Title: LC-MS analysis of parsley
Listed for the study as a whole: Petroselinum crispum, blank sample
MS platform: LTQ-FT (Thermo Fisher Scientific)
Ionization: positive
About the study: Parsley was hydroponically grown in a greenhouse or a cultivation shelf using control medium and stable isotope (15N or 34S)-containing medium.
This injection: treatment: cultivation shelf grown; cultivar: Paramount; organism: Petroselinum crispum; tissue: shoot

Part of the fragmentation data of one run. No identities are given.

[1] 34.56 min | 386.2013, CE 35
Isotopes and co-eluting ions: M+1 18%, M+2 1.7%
114.953 10
133.016 4
144.995 2
149.860 2
163.098 3
207.029 5
223.131 7
224.090 6
236.858 25
241.017 4
254.045 3
258.034 9
258.950 37
294.234 9
294.989 100
340.087 3
350.387 2
367.364 5
368.675 73

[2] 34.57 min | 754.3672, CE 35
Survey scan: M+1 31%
424.126 3
427.105 3
442.291 3
511.151 2
518.310 5
578.404 3
592.592 4
603.306 2
639.406 100
654.367 3
661.437 2
667.305 5
668.528 2
676.349 5
689.346 5
694.688 4
711.570 3
719.312 2
726.805 2
736.397 13
737.727 3

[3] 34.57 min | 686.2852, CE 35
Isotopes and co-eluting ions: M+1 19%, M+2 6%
314.297 47
398.029 24
399.300 86
458.033 35
512.887 37
522.451 47
524.250 100
525.163 46
552.479 97
554.569 20
564.431 36
566.717 18
598.093 22
601.990 47
620.433 64
644.939 35
649.496 48
650.503 87
651.332 23
658.543 22
667.744 90
668.537 70

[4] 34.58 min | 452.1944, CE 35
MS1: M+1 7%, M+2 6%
133.103 3
159.990 7
178.060 10
254.092 12
272.057 100
290.043 5
433.390 2
434.216 10

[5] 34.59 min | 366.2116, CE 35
107.092 3
123.018 17
127.020 4
133.142 42
150.959 10
158.955 9
169.015 29
187.017 3
191.008 10
204.095 4
204.983 9
272.844 3
284.906 4
295.153 8
313.205 69
314.838 3
320.194 4
331.184 100
347.393 15
348.232 59
348.954 6
356.893 3

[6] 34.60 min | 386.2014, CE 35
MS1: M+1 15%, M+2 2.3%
115.029 9
133.023 5
150.103 3
162.963 4
206.164 2
206.985 7
223.063 5
224.163 8
236.282 8
236.950 25
241.032 4
254.112 3
258.078 11
258.820 33
294.335 17
294.981 100
340.291 5
368.037 24
368.768 53
377.058 2

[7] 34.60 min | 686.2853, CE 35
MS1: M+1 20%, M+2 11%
312.149 10
358.370 14
362.270 13
378.172 14
399.250 15
430.316 9
439.797 9
464.369 9
476.557 10
506.786 18
524.079 23
536.178 12
553.925 11
564.687 14
621.352 8
623.404 8
635.858 12
642.181 8
649.813 12
666.391 11
668.064 100
669.586 16

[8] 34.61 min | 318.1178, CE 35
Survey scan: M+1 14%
138.004 7
138.944 46
156.076 100
180.056 3
258.084 3
290.239 4
299.298 5
300.332 37
301.074 14

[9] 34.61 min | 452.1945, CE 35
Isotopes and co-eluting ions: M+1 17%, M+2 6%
133.073 3
159.976 9
178.059 10
254.089 10
272.067 100
290.085 4
434.263 8

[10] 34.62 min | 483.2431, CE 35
320.290 2
321.206 4
330.208 2
362.293 4
399.223 6
439.186 5
447.269 5
465.206 100

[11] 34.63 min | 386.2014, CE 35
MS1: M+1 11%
132.876 5
144.922 2
150.121 4
162.818 4
206.254 5
206.890 9
223.168 15
224.154 21
236.907 31
240.844 4
253.972 5
258.725 40
276.811 2
295.119 100
298.185 2
310.015 3
324.382 3
340.155 14
341.247 3
342.087 3
354.200 3
377.184 3

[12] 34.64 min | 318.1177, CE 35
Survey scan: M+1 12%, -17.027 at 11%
137.997 5
139.040 41
156.031 100
180.019 2
252.104 3
272.009 3
290.094 5
299.344 6
300.155 13
300.824 23

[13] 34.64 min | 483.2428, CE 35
335.276 2
362.207 3
399.280 7
429.124 3
439.241 7
447.358 3
464.347 3
465.358 100

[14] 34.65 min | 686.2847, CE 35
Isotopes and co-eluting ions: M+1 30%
245.169 17
347.066 17
362.313 26
374.374 25
438.440 17
510.124 35
512.363 33
525.334 24
539.455 17
574.913 24
584.690 20
622.135 18
635.045 48
641.472 22
642.156 50
649.386 24
650.150 18
666.300 97
667.270 42
668.430 100
669.066 25
671.080 21

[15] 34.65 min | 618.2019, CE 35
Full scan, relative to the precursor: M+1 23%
324.053 31
365.847 30
407.301 96
408.300 56
453.329 56
455.164 30
456.478 55
478.529 34
502.351 88
503.166 41
554.961 85
564.555 29
574.117 33
582.086 34
591.424 33
593.573 63
598.850 78
599.519 34
600.310 100
601.555 50
603.431 65
608.416 42

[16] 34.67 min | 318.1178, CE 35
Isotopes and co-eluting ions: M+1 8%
139.080 33
156.020 100
180.063 3
290.081 3
299.360 7
300.188 12
300.881 13

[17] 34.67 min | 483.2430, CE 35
146.994 2
321.150 2
330.298 3
362.236 4
399.254 7
429.199 3
439.181 5
447.125 3
465.230 100

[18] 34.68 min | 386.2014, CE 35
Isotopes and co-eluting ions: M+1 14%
115.041 9
132.998 7
206.071 10
206.982 8
223.016 18
224.077 27
235.926 4
236.937 27
240.993 4
254.098 5
258.202 11
258.933 29
294.308 12
294.967 100
296.277 4
297.917 5
340.158 17
341.314 10
353.984 9
355.143 5
367.451 10
377.041 6

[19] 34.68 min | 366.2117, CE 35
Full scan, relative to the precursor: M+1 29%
123.045 13
127.078 7
133.037 43
151.050 8
159.091 3
168.991 22
190.974 12
204.228 3
205.015 6
220.213 2
294.359 5
295.122 5
313.260 50
331.199 100
348.319 79

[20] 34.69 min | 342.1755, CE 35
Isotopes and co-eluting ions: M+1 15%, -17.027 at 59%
117.149 7
127.029 3
135.096 6
162.966 81
178.999 57
180.076 53
207.046 6
208.054 2
296.330 2
297.235 8
314.389 28
323.187 67
324.171 78
324.796 100
333.227 2

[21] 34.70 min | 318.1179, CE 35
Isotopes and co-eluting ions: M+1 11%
138.037 6
139.043 22
156.015 100
290.133 3
300.223 13
300.922 10

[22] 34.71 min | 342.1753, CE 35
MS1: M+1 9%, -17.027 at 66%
117.054 15
127.062 3
135.142 7
162.871 95
178.976 86
179.989 46
207.123 5
229.153 2
283.237 2
296.185 2
297.228 10
311.375 2
313.264 2
323.147 94
324.210 100
324.856 92
325.880 4
332.786 2

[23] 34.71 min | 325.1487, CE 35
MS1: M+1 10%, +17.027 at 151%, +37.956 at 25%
162.970 5
212.077 3
223.096 2
268.138 100
269.168 24
277.103 2
306.956 26
308.186 4

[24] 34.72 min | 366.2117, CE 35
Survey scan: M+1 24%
123.099 13
127.069 7
133.124 37
151.094 6
158.996 5
169.023 20
187.010 3
190.978 9
204.185 4
205.054 9
220.092 3
294.292 4
295.133 10
313.245 45
314.717 3
321.147 3
322.148 3
329.144 3
331.128 79
347.346 12
348.314 100
349.144 3

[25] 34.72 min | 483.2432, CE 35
320.052 4
321.203 3
330.253 6
362.249 4
399.304 8
439.272 9
447.236 5
465.209 100

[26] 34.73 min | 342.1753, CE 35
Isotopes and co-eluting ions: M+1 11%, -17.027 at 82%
117.099 14
127.086 5
135.118 5
162.932 100
179.002 76
179.989 46
207.139 8
297.194 6
323.161 70

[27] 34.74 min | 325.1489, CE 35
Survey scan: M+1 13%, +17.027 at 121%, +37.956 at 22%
163.045 4
212.146 3
268.149 100
269.147 23
306.984 22
308.157 4

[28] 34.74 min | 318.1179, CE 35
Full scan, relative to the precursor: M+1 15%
126.048 2
138.029 6
139.037 22
156.035 100
290.236 3
299.354 4

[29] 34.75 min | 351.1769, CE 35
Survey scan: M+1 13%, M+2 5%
248.181 26
266.099 100
333.200 8

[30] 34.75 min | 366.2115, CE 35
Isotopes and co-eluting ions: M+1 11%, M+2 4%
123.140 6
127.005 4
133.088 22
135.115 2
141.053 2
151.076 5
158.933 2
169.061 20
187.035 2
191.071 6
204.056 4
205.098 5
220.090 2
313.153 28
314.873 3
320.324 3
322.208 3
328.809 3
330.324 38
331.146 69
347.368 14
348.317 100

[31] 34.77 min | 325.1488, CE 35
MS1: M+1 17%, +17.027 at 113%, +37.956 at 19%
162.984 4
212.093 4
268.147 100
269.172 23
307.011 17
308.159 4

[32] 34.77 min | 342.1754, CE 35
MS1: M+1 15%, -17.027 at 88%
116.985 16
127.099 2
162.882 100
178.956 21
180.042 26
297.203 2
323.275 26
323.935 13
333.143 4

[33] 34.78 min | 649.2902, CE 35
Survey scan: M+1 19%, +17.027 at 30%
418.788 31
467.430 22
473.234 38
477.727 24
487.074 75
493.237 46
497.567 26
506.116 37
510.897 31
517.601 28
543.131 100
556.257 21
572.107 27
587.788 94
605.503 56
611.147 26
612.549 27
613.345 24
630.505 59
631.307 84
636.445 81
640.413 38

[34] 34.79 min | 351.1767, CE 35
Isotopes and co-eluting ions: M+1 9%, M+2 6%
214.163 2
248.151 24
266.074 100
333.224 6

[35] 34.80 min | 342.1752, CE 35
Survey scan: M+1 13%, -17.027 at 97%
117.045 9
127.054 2
135.046 2
162.988 53
178.993 16
180.009 16
323.206 12
323.849 5
324.703 100

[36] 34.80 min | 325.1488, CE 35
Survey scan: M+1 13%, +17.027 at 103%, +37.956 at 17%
163.036 5
212.099 3
268.161 100
269.159 24
277.057 2
307.017 22
308.119 4

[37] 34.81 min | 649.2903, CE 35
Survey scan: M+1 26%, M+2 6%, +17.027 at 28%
436.294 17
467.414 28
468.905 55
472.297 21
473.283 36
486.129 22
487.219 17
506.157 83
516.986 34
519.529 21
543.134 59
553.005 20
564.006 19
566.536 22
590.051 17
619.150 18
626.841 44
630.849 85
631.550 100
632.525 20
639.492 18
640.397 36

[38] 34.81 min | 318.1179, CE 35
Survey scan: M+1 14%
138.050 5
138.995 16
156.022 100
272.037 3
290.249 5
299.279 3
300.146 8
300.844 11

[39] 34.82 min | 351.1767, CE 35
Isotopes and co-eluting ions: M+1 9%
214.179 3
248.226 23
266.069 100
292.149 2
333.189 6

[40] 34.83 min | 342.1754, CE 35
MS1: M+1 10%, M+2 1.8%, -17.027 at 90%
117.060 9
162.883 63
178.994 23
180.032 14
323.222 20
324.666 100

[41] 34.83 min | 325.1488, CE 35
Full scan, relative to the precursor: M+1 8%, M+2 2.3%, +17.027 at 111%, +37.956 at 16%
163.054 4
212.055 3
268.154 100
269.251 25
306.969 18
308.083 5

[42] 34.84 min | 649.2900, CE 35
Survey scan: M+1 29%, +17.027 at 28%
363.138 60
442.829 30
444.318 23
467.233 28
472.821 60
487.250 65
506.212 47
511.284 27
529.018 51
540.104 67
543.230 100
554.820 35
567.997 26
578.591 25
587.774 85
588.439 47
590.581 23
603.140 33
604.982 64
626.679 25
630.755 97
631.469 47

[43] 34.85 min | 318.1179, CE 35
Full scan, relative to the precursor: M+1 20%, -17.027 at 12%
138.173 5
139.099 20
156.038 100
272.176 3
290.147 8
299.968 2

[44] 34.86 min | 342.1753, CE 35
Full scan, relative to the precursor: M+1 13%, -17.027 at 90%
117.042 13
126.964 4
134.972 2
162.863 100
179.069 16
180.082 15
323.303 13
325.070 58
333.271 2

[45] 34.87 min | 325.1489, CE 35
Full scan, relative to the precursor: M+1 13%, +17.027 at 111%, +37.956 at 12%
163.097 4
212.085 3
268.200 100
269.299 23
307.034 21
308.093 7

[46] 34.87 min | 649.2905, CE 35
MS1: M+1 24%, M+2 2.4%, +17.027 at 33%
308.071 16
389.051 17
398.940 21
434.073 17
448.448 29
467.388 23
482.208 17
487.150 97
506.348 70
511.070 28
516.150 14
526.491 51
543.083 83
551.060 22
570.541 16
588.456 27
589.740 40
590.779 14
595.503 26
605.457 15
631.364 100
638.163 14

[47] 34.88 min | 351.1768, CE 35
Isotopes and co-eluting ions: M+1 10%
214.181 2
248.139 27
266.084 100
292.140 2
333.227 6

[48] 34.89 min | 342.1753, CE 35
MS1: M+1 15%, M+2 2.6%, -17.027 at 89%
117.031 13
127.040 3
135.062 2
162.876 100
178.998 21
180.035 13
323.269 20

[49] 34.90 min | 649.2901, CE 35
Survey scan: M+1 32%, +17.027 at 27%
363.207 28
387.988 26
418.897 17
461.909 16
473.121 37
487.265 29
488.163 22
505.882 86
509.317 18
510.366 17
511.125 20
525.384 46
543.283 32
585.308 21
590.060 24
599.571 34
605.172 22
623.373 16
630.288 61
631.309 100
632.480 26
636.006 32

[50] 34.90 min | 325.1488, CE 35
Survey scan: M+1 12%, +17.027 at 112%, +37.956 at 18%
163.017 4
212.120 3
268.191 100
269.295 24
277.122 2
306.988 20
308.163 6

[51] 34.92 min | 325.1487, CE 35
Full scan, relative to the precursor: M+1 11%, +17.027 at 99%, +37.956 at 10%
163.074 4
212.041 3
268.197 100
269.200 25
307.048 21
308.091 6

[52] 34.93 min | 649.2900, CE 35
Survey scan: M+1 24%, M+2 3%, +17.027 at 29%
291.800 22
349.035 29
375.138 28
424.300 31
453.901 27
467.532 26
473.367 47
486.530 31
487.186 41
505.828 25
506.478 22
508.754 20
519.727 19
534.326 19
543.144 98
571.130 42
587.825 70
589.943 55
604.379 23
630.514 49
631.284 100
637.185 26

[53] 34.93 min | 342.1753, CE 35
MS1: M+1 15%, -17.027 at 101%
116.948 14
127.081 3
162.880 100
179.056 11
180.095 7

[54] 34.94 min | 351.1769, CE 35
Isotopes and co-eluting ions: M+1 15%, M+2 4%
214.168 2
248.157 23
266.033 100
333.206 6

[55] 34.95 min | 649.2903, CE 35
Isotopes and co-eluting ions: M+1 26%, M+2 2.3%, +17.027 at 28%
323.137 12
324.974 12
357.356 13
363.354 12
375.249 12
464.830 16
487.123 74
506.064 19
530.274 12
538.330 17
542.918 22
563.096 29
605.146 39
617.637 15
619.363 14
623.430 12
628.013 21
630.291 47
631.220 100
632.108 37
632.884 21
638.616 21

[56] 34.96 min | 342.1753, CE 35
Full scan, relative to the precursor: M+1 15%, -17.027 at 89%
116.998 10
162.867 66
179.040 3
180.035 3
324.733 100

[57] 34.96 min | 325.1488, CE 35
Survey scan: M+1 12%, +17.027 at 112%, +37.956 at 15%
163.049 4
212.142 3
268.141 100
269.250 24
307.001 19
308.188 4

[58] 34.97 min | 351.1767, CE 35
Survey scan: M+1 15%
214.186 2
248.158 25
266.047 100
333.226 7

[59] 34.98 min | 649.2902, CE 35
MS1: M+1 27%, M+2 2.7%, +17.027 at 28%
325.029 28
349.201 20
454.937 13
467.537 16
472.690 44
473.356 26
481.068 21
487.244 41
505.881 16
528.923 13
538.238 18
543.291 39
559.457 13
577.583 27
588.152 27
603.249 13
612.638 24
615.582 18
617.223 14
630.357 46
631.389 100
634.413 37

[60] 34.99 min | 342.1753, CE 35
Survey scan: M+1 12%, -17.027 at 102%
117.062 12
126.988 2
162.958 100
179.066 4
180.046 4
314.392 10
